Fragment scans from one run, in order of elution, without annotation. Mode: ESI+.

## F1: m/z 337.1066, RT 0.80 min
tall (50-100%) | 337.1025
medium (15-50%) | 97.0244 266.9492 335.1577 335.2197
short (0-15%) | 204.7799 249.9230 296.0007 314.9644

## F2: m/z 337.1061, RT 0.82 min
tall (50-100%) | 337.1042
short (0-15%) | 162.9486 217.1631 224.1045 245.0757 275.3354 295.1929 326.0417 333.9161 335.4162

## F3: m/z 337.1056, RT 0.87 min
tall (50-100%) | 97.9676 110.9729 114.0892 122.0753 130.9981 152.9590 192.0805 210.0365 236.9249 246.9861 247.0987 252.0320 281.9734 292.1298 293.8878 335.2301
medium (15-50%) | 143.0664 276.0788

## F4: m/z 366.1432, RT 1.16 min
tall (50-100%) | 161.1319 174.8504 188.0633 195.0990 211.0906 214.1320 229.0836 233.1290 258.0968 267.8925 275.1634 288.9780 300.9413 339.2175 341.1668 356.0116 361.0541 364.1125

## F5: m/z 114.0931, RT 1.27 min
tall (50-100%) | 114.0918
short (0-15%) | 104.9984

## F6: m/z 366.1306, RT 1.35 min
tall (50-100%) | 366.1351
medium (15-50%) | 142.9972 164.9668 168.9193 218.1259 235.0931 251.1699 310.3323 319.1579 335.2152 345.1819 348.0834 364.3099 364.3859
short (0-15%) | 132.1601

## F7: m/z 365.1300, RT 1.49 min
tall (50-100%) | 139.0361 139.0784 146.0600 217.1395 228.9030 279.2028 313.2424 350.2705 353.2830 360.1848

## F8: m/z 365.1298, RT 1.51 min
tall (50-100%) | 145.8796 146.0672 148.0633 169.0539 252.1267 301.1472 306.0452 317.1965 319.1492 329.2874 335.6820 348.0649
medium (15-50%) | 254.9886 263.2931 301.8639 361.8298 362.8679

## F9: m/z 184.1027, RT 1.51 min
tall (50-100%) | 141.9579
medium (15-50%) | 97.9676 98.9709 123.0403 125.0954 162.0021 170.1088 184.1046
short (0-15%) | 114.9603 125.0575 160.1455 171.1826

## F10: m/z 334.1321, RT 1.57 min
tall (50-100%) | 131.0049 189.0581 202.0940 209.1172 212.0024 213.0528 213.1574 237.0044 249.0548 314.2894

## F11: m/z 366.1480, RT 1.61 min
tall (50-100%) | 109.1357 168.9638 175.0140 193.0172 233.0505 261.1504 281.1857 283.3090 297.1799 299.1871 328.9993 329.2773
medium (15-50%) | 105.9530 130.8571 319.2779 360.1704 364.3109

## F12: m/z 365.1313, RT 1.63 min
tall (50-100%) | 182.0505 193.0006 230.0915 235.0908 240.8784 243.1139 249.2816 283.1449 297.1800 307.0391 314.1032 324.1581 363.2471 363.2898
medium (15-50%) | 205.0992 250.0930 305.1761 342.2567

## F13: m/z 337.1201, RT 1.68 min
tall (50-100%) | 184.0941 189.0665 211.0675 214.9834 230.9855 282.0703 289.1507 301.2246 311.1957 314.1485 335.1791
medium (15-50%) | 119.0724 206.0604 223.0954 333.6977

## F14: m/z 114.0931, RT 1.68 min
tall (50-100%) | 114.0907
short (0-15%) | 82.4560

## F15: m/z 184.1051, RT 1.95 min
tall (50-100%) | 141.9560
medium (15-50%) | 97.9735 98.9709 99.9177 112.9589 123.0646 123.1154 125.9852 130.9913 139.9624 148.9778 158.9740 159.9774 164.9439 167.1007 182.0716

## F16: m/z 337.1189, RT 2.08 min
tall (50-100%) | 137.0415 140.9862 224.9037 225.0947 246.0269 267.1700 271.1013 280.1150 302.9197 309.0437 314.2050 324.3546 335.1899
medium (15-50%) | 94.9573 178.9776 263.8361 265.9644 335.2266

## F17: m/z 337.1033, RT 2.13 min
tall (50-100%) | 337.1062
medium (15-50%) | 181.0926 200.0506 223.1340 264.9103 278.9401 312.1477 317.1150 322.1357 335.1826 335.2628
short (0-15%) | 183.1177 223.0418 229.0354 244.9882 314.9249

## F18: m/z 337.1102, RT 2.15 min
tall (50-100%) | 116.0727 150.9154 151.0132 168.0230 177.1000 233.0045 244.8170 258.8712 264.2177 275.9333 277.1248 278.2060 285.1977 295.0456 311.1816 313.2002 335.0916 335.2010

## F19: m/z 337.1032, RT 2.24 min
tall (50-100%) | 337.1063
short (0-15%) | 136.0763 144.9941 179.0043 195.1826 225.1037 235.1087 237.9923 269.0930 278.0336 285.1374 296.1237 317.1969 318.8793 327.0163 331.2047 335.2102 335.2592

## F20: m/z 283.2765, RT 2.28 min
tall (50-100%) | 185.1542 237.9799 247.2396 257.2497
medium (15-50%) | 95.0873 183.1043 187.0766 198.0570 221.0815 247.1394 267.0854 278.9967 281.1633

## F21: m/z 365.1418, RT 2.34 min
tall (50-100%) | 165.0282 167.0698 178.0680 191.1878 227.1447 242.0748 247.0298 260.9858 277.1579 283.1409 302.0922 306.9477 307.2477 327.0664 341.1558 341.1852 357.9483 363.2737

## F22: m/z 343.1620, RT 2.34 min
tall (50-100%) | 105.0355 163.0766
medium (15-50%) | 106.0368 111.0714 129.0666 164.0785 220.0438 229.1951 294.8917 305.2206 327.1960 341.2571
short (0-15%) | 265.1047

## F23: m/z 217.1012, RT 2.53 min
tall (50-100%) | 144.0797
medium (15-50%) | 115.0522 143.0688 145.0852 156.9604 158.9866 169.9896 174.9716 176.9253 199.1398 215.0535
short (0-15%) | 120.9476 185.9107

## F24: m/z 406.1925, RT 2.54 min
tall (50-100%) | 163.0325 217.0986 303.1103 395.1813 397.6739 403.8857
medium (15-50%) | 195.1241 205.0833 242.0471 256.2362 267.1310 313.8806 320.9262 321.1402 349.3252 375.1483 388.1698 404.1898

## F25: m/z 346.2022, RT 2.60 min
tall (50-100%) | 185.0795
medium (15-50%) | 106.0389 123.0624 125.0576 146.9104 154.0638 163.0783 164.0785 183.1043 186.0843 213.1517 215.0972 217.0780 227.1178 251.1134 256.9981 291.0898 327.2069

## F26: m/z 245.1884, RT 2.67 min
tall (50-100%) | 102.0899 125.8779 135.0496 161.0888 173.0050 209.0768 209.1056 211.1284 212.1298 219.0381 219.2060 225.0437 227.0966 229.1407 241.1310 243.0821 243.1317 243.1843

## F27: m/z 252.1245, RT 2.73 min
tall (50-100%) | 121.0350 123.0425 125.0953 136.0726 155.0856 187.1010 203.9941 212.0893 217.1276 218.9350 219.0941 235.1511 236.0921 237.9183
medium (15-50%) | 210.9083 222.0797 233.0742 250.1552

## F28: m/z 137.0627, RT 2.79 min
tall (50-100%) | 137.0604
medium (15-50%) | 137.0208 137.0837

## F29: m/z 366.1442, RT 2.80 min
tall (50-100%) | 366.1404
medium (15-50%) | 126.0614 140.0616 144.0802 195.1022 198.1078 216.0005 232.1156 236.0316 277.1651 278.1136 281.0756 291.1549 306.1678 314.1596 322.1222 347.1529 363.0242

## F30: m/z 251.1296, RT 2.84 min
tall (50-100%) | 97.0595 144.8645 145.0586 157.9567 158.9639 167.9146 193.0526 194.1964 199.0777 205.0900 206.2574 209.0769 211.0760 211.9937 221.1197 221.9551 231.0065 249.0924

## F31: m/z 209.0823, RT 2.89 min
tall (50-100%) | 96.9321 107.0537 111.0776 119.0463 131.0527 131.0846 135.0449 138.0474 163.1186 180.0628 181.1246 207.1015
medium (15-50%) | 121.0263 132.9874 149.0603 149.8121

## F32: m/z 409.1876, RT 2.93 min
tall (50-100%) | 409.1841
medium (15-50%) | 214.9921 261.1339 375.3525 404.7020
short (0-15%) | 90.8749 167.0235 203.0629 207.1027 225.1007 233.1139 278.1563 279.1297 294.0687 321.0687 347.1449 364.0634 392.2153

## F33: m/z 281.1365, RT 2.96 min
tall (50-100%) | 110.9769 156.0810 171.1147 203.0768 281.1335
medium (15-50%) | 133.0952 163.1472 185.0645 199.0046 219.0762 221.1153 225.0047 243.1502 260.9694 263.0893 268.2963 279.1492 279.1858

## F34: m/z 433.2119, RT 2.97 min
tall (50-100%) | 197.0971 201.1244 249.0670 250.1173 257.0838 258.2596 265.1401 267.1825 315.1965 315.2354 328.1395 351.0638 365.1420 366.2572 388.1534 394.8283 416.3555 431.2985

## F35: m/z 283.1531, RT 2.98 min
tall (50-100%) | 283.1509
medium (15-50%) | 99.9553 103.0553 139.0453 167.1004 251.0767 265.1347 267.1174 281.1337
short (0-15%) | 111.0733 140.0045 179.0412 181.9907 182.0283 187.1689 231.1666 236.1439 265.1595

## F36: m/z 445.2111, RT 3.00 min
tall (50-100%) | 265.1429
medium (15-50%) | 91.0514 128.9695 129.0735 159.0822 187.1087 193.0928 199.1172 217.1314 247.1307 248.1338 266.1403 267.1439 271.0389 312.1795 316.1624 388.9543 442.8751

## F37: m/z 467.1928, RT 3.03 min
tall (50-100%) | 467.1861
short (0-15%) | 153.1337 179.0117 225.1422 246.7514 269.1317 275.1039 277.1114 283.1551 283.1877 295.0762 298.1578 329.1103 395.1768 456.2222 464.7085 465.0861 465.1419

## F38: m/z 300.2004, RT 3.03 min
tall (50-100%) | 95.0872 138.9633 153.0549 171.1175 173.0967 193.1441 206.0688 219.2679 245.1626 251.0879 257.2404 258.0615 260.8474 267.0916 270.0610 291.7861 298.1028 298.1958

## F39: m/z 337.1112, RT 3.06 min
tall (50-100%) | 97.8533 113.1493 114.8707 120.0801 197.0666 220.1029 224.0774 239.8811 258.0807 267.1633 269.1547 279.0863 279.1961 312.8268 328.1219 334.1594 335.1487 335.1826

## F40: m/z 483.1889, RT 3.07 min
tall (50-100%) | 483.1846
medium (15-50%) | 123.0449 148.0078 181.0492 205.0675 219.1357 242.9584 265.1569 320.0711 337.1134 374.0659 450.3456 453.6800 456.3760 480.2094 481.2481
short (0-15%) | 302.1063 341.0900

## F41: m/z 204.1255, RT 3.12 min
tall (50-100%) | 158.1170
medium (15-50%) | 204.1250
short (0-15%) | 108.0300 114.0870 118.9855 123.1198 132.0686 132.0990 141.0641 144.9532 149.0215 155.1006 159.1202 165.0922 171.0499 172.0561 187.1010 193.0748

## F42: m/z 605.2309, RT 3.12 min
tall (50-100%) | 159.0944 167.1161 193.0499 267.1614 280.9715 302.9992 309.1030 315.1651 323.1547 365.1387 367.0923 376.1356 381.1898 382.3876 444.0862 453.1497 521.5551 603.5998

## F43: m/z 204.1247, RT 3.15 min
tall (50-100%) | 158.1185
medium (15-50%) | 130.0431 204.1230
short (0-15%) | 75.0624 108.8716 132.1076 149.0969 157.2048 159.1197 160.9274 186.1100 190.9925 202.1846

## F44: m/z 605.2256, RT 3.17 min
tall (50-100%) | 605.2209
medium (15-50%) | 213.0937 253.0316 260.1058 323.1386 333.1346 365.1304 444.1370 603.2055
short (0-15%) | 180.0764 193.0501 307.1573 365.1010 491.6561 553.1986 586.3130 601.7290 601.9585

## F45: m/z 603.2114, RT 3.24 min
tall (50-100%) | 181.0471 181.0765 249.1051 253.9884 257.1001 289.9261 307.1493 321.1328 322.1786 362.2426 365.8921 468.2681 491.7395 513.6264 531.6075 567.1461 594.2672 601.2013

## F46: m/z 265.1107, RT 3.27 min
tall (50-100%) | 95.0543 115.0572 128.0647 131.0847 145.0611 149.0580 179.1453 187.0766 194.0717 195.1185 204.0710 205.0816 206.0975 208.0623 217.0808 223.0865 245.7646 248.0821

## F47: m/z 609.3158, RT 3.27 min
tall (50-100%) | 307.1506 609.3146
medium (15-50%) | 232.1364 247.0830 274.0190 276.9956 336.0906 365.1308 367.1673 420.1008 533.8862 563.1749 567.0325 573.2677 575.7961 594.3206 606.6452 606.9492

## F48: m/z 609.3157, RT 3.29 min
tall (50-100%) | 609.3098
medium (15-50%) | 181.0500 365.1358
short (0-15%) | 177.1187 179.0364 198.0937 229.1503 274.1018 286.1905 295.1554 318.0874 323.1123 323.1445 367.1539 410.9082 526.2847 557.2510 606.9403

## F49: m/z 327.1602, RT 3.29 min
tall (50-100%) | 122.0358 134.0087 145.0829 163.0766 181.0581 195.0757 203.1823 206.0693 209.9531 241.0482 261.1470 284.0832 286.2848 286.8542 291.1275 311.1258 325.1631 325.2004

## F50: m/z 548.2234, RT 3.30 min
tall (50-100%) | 133.0813 138.0922 178.1214 191.0863 225.1188 239.1176 279.1149 287.0801 309.1315 309.1769 331.2158 380.6699 385.0707 468.2731 497.1618 505.0433 517.4504 545.2116

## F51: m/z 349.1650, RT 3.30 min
tall (50-100%) | 96.0876 120.0825 123.0471 145.8991 153.0478 165.0490 193.0419 195.0770 257.1165 284.0799 302.0927 309.6846 310.0805 319.0964 327.1137 338.1522 341.7191 344.0742

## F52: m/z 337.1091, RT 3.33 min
tall (50-100%) | 337.1060
medium (15-50%) | 110.0378 257.0782 258.0812 271.7344 295.2067 297.9042 298.9941 312.0745 318.0945 335.1829
short (0-15%) | 140.0662 193.1194 219.1004 223.0452 233.0170 286.0053 321.1654

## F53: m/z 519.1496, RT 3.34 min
tall (50-100%) | 519.1432
medium (15-50%) | 129.0305 181.0490 197.0778 204.1022 219.1030 243.1599 252.1615 281.0783 281.1346 291.1305 318.9537 323.1583 341.1044 357.1805 387.0880 480.4751 486.7165

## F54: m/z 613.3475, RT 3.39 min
tall (50-100%) | 207.0701 267.1646 268.1584 321.1648 369.1926 489.6583 575.3708 611.3353
medium (15-50%) | 169.0798 359.8485 367.0503 367.1994 389.1189 439.4426 472.8444 545.1428 551.2849 611.5423

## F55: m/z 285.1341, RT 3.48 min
tall (50-100%) | 285.1320
short (0-15%) | 103.0574 115.8754 119.0861 142.0492 181.0845 189.1292 191.1629 201.0089 205.1527 235.0047 249.1552 251.1290 265.1371 265.2051 266.1459 268.1368 269.1416

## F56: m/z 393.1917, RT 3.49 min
tall (50-100%) | 393.1916
medium (15-50%) | 167.0671 211.1049 251.9971 283.1106 338.2137
short (0-15%) | 111.0441 137.0607 144.9939 215.1671 221.1020 235.0901 348.1094 357.2519 370.6971 377.0933 390.1365 391.2223

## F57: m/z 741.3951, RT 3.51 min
tall (50-100%) | 741.3883
medium (15-50%) | 116.0275 138.8647 190.0692 236.1318 285.0764 315.0871 383.2090 401.1657 425.2233 550.2663 556.6390 567.1694 591.1800 655.4030 662.7096 680.5926 703.8420

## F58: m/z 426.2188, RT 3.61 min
tall (50-100%) | 107.0537 153.0574 158.9940 241.1280 243.1194 261.1240 276.1580 304.1331 333.1596 360.1922 404.0933 407.2588 415.2193 416.2340 423.0061 423.7064 424.1039 424.2081

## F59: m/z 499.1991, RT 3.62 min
tall (50-100%) | 267.1180 287.0630 459.5618 499.1956
medium (15-50%) | 185.0541 187.0740 206.9987 291.0899 303.0860 313.1228 321.1722 333.1926 405.0905 435.0939 438.1548 451.1384 461.2402 479.2241

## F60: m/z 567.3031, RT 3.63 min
tall (50-100%) | 567.2972
medium (15-50%) | 254.1441 267.0887 283.1492 292.0755 307.1604 365.1267 365.1330 398.7025 407.2566 484.0682 499.5162 510.8024 564.2878 564.7717 564.8175 565.2332 565.2802

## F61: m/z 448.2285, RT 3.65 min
tall (50-100%) | 448.2273
medium (15-50%) | 141.0381 181.1193 249.0139 249.0830 262.1478 265.1306 267.1535 273.1925 277.1545 337.1092 359.1655 405.1943 437.7432 438.2460 441.8241 445.7154 446.2615

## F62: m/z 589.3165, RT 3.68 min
tall (50-100%) | 589.3100
medium (15-50%) | 291.2324 521.2734 578.3113 578.8168 580.3278 586.3126 586.8300 587.3372
short (0-15%) | 95.0504 249.1491 254.1059 272.1311 280.0115 307.1479 359.1166 503.1836 551.8881

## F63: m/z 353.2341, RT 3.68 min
tall (50-100%) | 351.1740
medium (15-50%) | 92.0875 125.0976 131.0892 136.1552 181.0551 183.0989 185.8888 195.0684 207.1275 258.0840 294.1642 304.0985 311.0517 312.9783 333.2111 335.2155 341.1081

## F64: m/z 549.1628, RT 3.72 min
tall (50-100%) | 549.1594
medium (15-50%) | 337.1042
short (0-15%) | 133.0313 163.0402 318.1726 335.1941 338.0570 339.1558 341.2556 357.2864 359.0870 379.0911 384.9926 388.0917 522.2334 533.2525 538.1771 546.7995

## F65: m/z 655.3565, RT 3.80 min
tall (50-100%) | 655.3524
short (0-15%) | 111.0440 167.0644 184.0721 233.0928 299.1412 305.1541 465.1544 530.1210 550.6442 568.7201 644.3589 646.8905 652.3148 652.3552 652.4919 652.8486 653.3694

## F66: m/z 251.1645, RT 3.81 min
tall (50-100%) | 251.1616
medium (15-50%) | 105.0469 191.0223 211.9909
short (0-15%) | 93.0697 133.1042 169.1080 177.0903 191.0608 191.0988 192.1077 193.1602 197.1249 199.9658 223.1663 231.0788 241.0967 249.1140

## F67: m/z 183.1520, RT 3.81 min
tall (50-100%) | 156.1367
medium (15-50%) | 123.0886
short (0-15%) | 97.0456 97.9634 122.0684 125.9849 127.0955 138.0963 141.9598 142.9637 143.9599 146.8546 147.1176 156.1904 157.1395 161.0963 167.1080 172.9577

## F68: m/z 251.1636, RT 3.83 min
tall (50-100%) | 251.1613
medium (15-50%) | 95.0465 113.0583 117.1409 137.0881 139.0291 144.9772 172.9345 193.1219 209.0741 211.9851 229.0686 229.9944 231.1398 234.1482 240.1988 249.1145 249.1424

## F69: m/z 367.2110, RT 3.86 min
tall (50-100%) | 367.2061
medium (15-50%) | 251.1213 349.1968 365.1307 365.1955
short (0-15%) | 119.0833 125.0977 148.1167 155.1130 159.0920 161.0966 189.0993 251.1607 266.1169 303.2107 344.0663 362.8893 365.2351

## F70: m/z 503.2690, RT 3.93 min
tall (50-100%) | 361.1975 501.2579 503.2726
medium (15-50%) | 118.9681 178.0971 285.1671 330.0677 339.1512 367.1607 379.1366 391.2339 464.8971 493.2496 495.9318 496.2684 499.2352 500.8463 501.2010

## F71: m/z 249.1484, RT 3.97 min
tall (50-100%) | 249.1461
medium (15-50%) | 127.0911 135.0518 213.0875
short (0-15%) | 90.9431 128.0488 143.1115 176.0789 188.9841 189.1675 216.0964 219.0940 223.0863 228.1265 231.1006 232.0937 238.0687 247.1325

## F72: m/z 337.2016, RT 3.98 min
tall (50-100%) | 335.1813 337.2061
medium (15-50%) | 106.9857 225.1093 225.9223 227.0906 235.1297 239.0801 253.3194 260.7799 261.2493 282.0867 297.2786 317.1192 335.2238 335.2881 335.3974 335.6891

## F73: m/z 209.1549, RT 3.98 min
tall (50-100%) | 105.0287 105.0715 107.0475 107.0826 111.0755 113.0561 120.1040 122.9299 127.0081 137.0968 149.0578 167.9764 173.0547 193.1161 209.1532
medium (15-50%) | 140.9907 173.9619 191.1436

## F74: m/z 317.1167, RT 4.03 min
tall (50-100%) | 317.1125
medium (15-50%) | 150.0609 186.0953 251.0988 260.1347 267.1213 315.1681
short (0-15%) | 105.0370 111.0422 132.0985 134.9526 149.0616 173.1179 201.9980 230.1183 283.1446 297.2036 308.1208

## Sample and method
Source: Homo sapiens
MS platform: maXis
Sample: method: electrospray ionization (positive), C18 reverse phase, maXis Impact; clinical group: healthy; material: skin swab; extract: ethanol-water (1:1)
Project: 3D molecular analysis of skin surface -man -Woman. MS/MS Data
